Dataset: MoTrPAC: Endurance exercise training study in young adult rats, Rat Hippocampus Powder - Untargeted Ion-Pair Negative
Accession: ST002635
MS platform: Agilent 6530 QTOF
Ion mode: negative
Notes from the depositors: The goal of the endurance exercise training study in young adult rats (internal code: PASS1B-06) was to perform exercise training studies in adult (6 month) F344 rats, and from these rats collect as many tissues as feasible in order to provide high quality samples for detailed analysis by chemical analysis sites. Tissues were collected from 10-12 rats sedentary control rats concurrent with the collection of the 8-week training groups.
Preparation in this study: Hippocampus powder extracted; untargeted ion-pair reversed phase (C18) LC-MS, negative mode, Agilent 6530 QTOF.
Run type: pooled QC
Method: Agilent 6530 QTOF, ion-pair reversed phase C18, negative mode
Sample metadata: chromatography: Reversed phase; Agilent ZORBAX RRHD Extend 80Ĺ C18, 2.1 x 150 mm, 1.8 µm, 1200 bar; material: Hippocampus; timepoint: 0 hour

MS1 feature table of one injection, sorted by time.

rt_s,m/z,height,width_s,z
475,1009.046,3.5e3,6,1
475,492.983,3.1e3,5,-
475,429.989,2.7e3,6,-
475,1100.045,2.4e3,8,-
475,509.018,2.2e3,6,-
475,769.989,2.1e3,8,-
475,1116.009,2.1e3,5,-
475,1113.040,2.0e3,6,-
475,946.005,1.9e3,6,-
475,1135.024,1.3e3,6,-
475,690.020,1.2e3,7,-
475,560.197,1.2e3,6,-
476,606.985,1.2e3,6,-
477,1094.019,1.2e3,7,-
479,1078.044,3.7e3,3,1
479,1034.084,3.5e3,5,1
479,1049.094,3.2e3,5,1
479,1072.079,2.1e3,5,-
481,717.034,5.2e3,5,-
481,517.014,3.3e3,7,-
481,1065.067,3.1e3,5,-
481,1076.104,2.2e3,4,-
481,832.983,1.8e3,8,-
481,434.051,1.4e3,5,-
481,830.013,1.4e3,4,-
482,384.014,3.4e3,5,-
482,607.041,2.9e3,5,-
482,1126.061,2.4e3,5,-
482,446.944,2.2e3,5,-
482,1082.087,2.1e3,5,-
482,1044.086,1.7e3,5,-
482,818.014,1.4e3,6,-
482,533.018,1.2e3,5,-
484,830.057,1.3e3,8,-
485,833.062,3.5e3,4,1
485,848.036,2.5e3,6,1
485,1148.103,2.5e3,4,-
485,818.058,1.6e3,5,-
485,448.030,1.6e3,4,-
485,845.064,1.4e3,4,-
485,1154.109,1.3e3,5,-
485,708.071,1.2e3,7,-
485,916.276,1.2e3,5,-
485,734.087,1.2e3,5,-
486,867.047,1.7e3,6,-
486,791.055,1.4e3,5,-
486,911.030,1.3e3,6,-
486,854.047,1.3e3,7,-
486,1196.076,1.3e3,5,-
486,1124.092,1.2e3,5,-
486,532.005,1.2e3,11,-
489,699.074,1.8e3,8,1
489,469.023,1.1e3,13,-
490,463.008,1.6e3,6,-
491,721.055,1.6e3,8,-
492,587.003,1.1e3,23,-
494,299.006,1.2e3,9,-
495,463.013,1.8e3,17,-
495,217.003,1.3e3,19,-
495,141.017,1.1e3,23,-
497,505.003,1.7e3,12,-
498,134.048,1.2e3,7,-
498,422.998,1.1e3,22,-
499,504.999,1.8e3,17,-
499,249.009,1.1e3,4,-
500,513.257,1.8e3,6,-
502,1037.929,3.8e3,3,-
502,965.998,3.0e3,6,-
502,434.071,2.5e3,6,-
502,130.944,2.2e3,13,-
502,143.992,2.0e3,5,-
502,996.010,1.7e3,6,-
502,1010.023,1.2e3,4,-
502,507.976,1.2e3,23,-
502,116.928,1.1e3,12,-
504,658.261,1.1e3,10,-
506,381.009,1.3e3,23,-
507,473.260,2.3e3,4,-
507,611.144,1.3e3,23,-
509,516.011,4.3e3,4,-
509,511.065,1.7e3,14,-
510,429.062,5.4e3,12,-
510,794.060,3.9e3,13,-
510,896.616,3.9e3,9,1
510,1074.158,3.8e3,4,-
510,1160.139,3.8e3,10,-
510,1092.128,2.2e3,3,-
510,445.032,1.9e3,11,-
510,749.037,1.8e3,10,-
510,1077.182,1.6e3,11,-
510,472.085,1.4e3,15,-
510,66.542,1.1e3,6,-
511,61.063,4.0e3,6,-
511,1059.157,3.9e3,8,2
511,1098.100,2.5e3,11,-
511,1071.149,2.4e3,9,-
511,62.334,2.4e3,6,-
511,707.136,2.4e3,8,-
511,91.794,2.0e3,5,-
511,1057.186,1.9e3,12,-
511,81.933,1.8e3,6,-
511,62.973,1.5e3,6,-
511,628.091,1.3e3,4,-
511,103.743,1.3e3,5,-
511,1013.163,1.3e3,6,-
511,809.059,1.2e3,12,-
512,59.881,5.1e3,5,-
512,60.010,4.5e3,4,-
512,60.117,4.4e3,5,-
512,61.116,3.8e3,6,-
512,60.038,3.5e3,5,-
512,61.697,3.4e3,6,-
512,79.209,3.0e3,5,-
512,61.618,3.0e3,7,-
512,59.854,2.9e3,5,-
512,61.168,2.9e3,6,-
512,80.625,2.7e3,5,-
512,61.010,2.6e3,5,-
512,78.960,2.5e3,9,-
512,61.776,2.5e3,5,-
512,80.508,2.4e3,5,-
512,89.744,2.4e3,4,-
512,79.328,2.4e3,4,-
512,80.686,2.2e3,5,-
512,79.150,2.1e3,5,-
512,61.222,2.1e3,6,-
512,100.808,2.1e3,4,-
512,102.239,2.0e3,4,-
512,60.866,2.0e3,4,-
512,100.678,2.0e3,5,-
512,61.538,1.9e3,7,-
512,102.107,1.8e3,6,-
512,443.986,1.7e3,5,-
512,60.826,1.7e3,4,-
512,361.075,1.7e3,8,-
512,100.873,1.6e3,4,-
512,61.380,1.5e3,7,-
512,666.103,1.5e3,9,-
512,89.931,1.4e3,4,-
512,125.800,1.3e3,5,-
512,91.843,1.2e3,4,-
513,368.038,4.3e3,12,-
513,59.909,3.9e3,5,-
513,59.803,3.6e3,6,-
513,124.245,3.0e3,5,-
513,885.627,2.4e3,9,2
513,80.566,2.4e3,5,-
513,100.745,2.4e3,6,-
513,793.047,2.2e3,8,-
513,61.857,2.1e3,7,-
513,60.747,2.0e3,7,-
513,319.037,1.8e3,10,-
513,75.180,1.6e3,4,-
513,60.906,1.5e3,4,-
513,125.410,1.4e3,4,-
513,81.752,1.1e3,5,-
514,888.633,4.5e3,9,2
514,1056.186,4.5e3,11,-
514,63.455,3.4e3,8,-
514,61.274,2.1e3,5,-
514,62.282,2.1e3,8,-
514,63.294,2.1e3,8,-
514,1040.040,1.9e3,17,-
514,1161.140,1.8e3,11,-
514,62.386,1.7e3,6,-
514,63.375,1.7e3,7,-
514,718.108,1.6e3,12,-
514,66.867,1.3e3,8,-
514,62.494,1.3e3,6,-
514,63.133,1.2e3,4,-
515,504.045,5.2e3,13,-
515,731.076,5.0e3,12,1
515,1070.150,4.6e3,9,2
515,1096.102,4.4e3,10,1
515,670.092,2.6e3,10,-
515,62.175,1.9e3,6,-
515,897.116,1.9e3,10,-
515,64.584,1.8e3,6,-
515,52.928,1.5e3,6,-
515,907.606,1.5e3,10,2
515,576.073,1.2e3,11,-
515,104.992,1.2e3,6,-
515,83.127,1.2e3,6,-
515,52.856,1.2e3,7,-
515,1140.106,1.1e3,8,1
516,899.623,4.3e3,9,2
516,1081.139,4.2e3,10,2
516,1084.647,3.1e3,6,-
516,797.102,2.3e3,13,1
516,942.112,1.7e3,11,-
516,509.995,1.7e3,9,-
516,586.049,1.6e3,14,-
516,710.123,1.6e3,13,-
516,507.020,1.6e3,12,-
516,96.970,1.2e3,9,-
516,464.976,1.1e3,6,-
517,813.073,5.5e3,13,1
517,526.028,4.0e3,15,1
517,606.085,3.4e3,15,1
517,1182.122,3.2e3,7,1
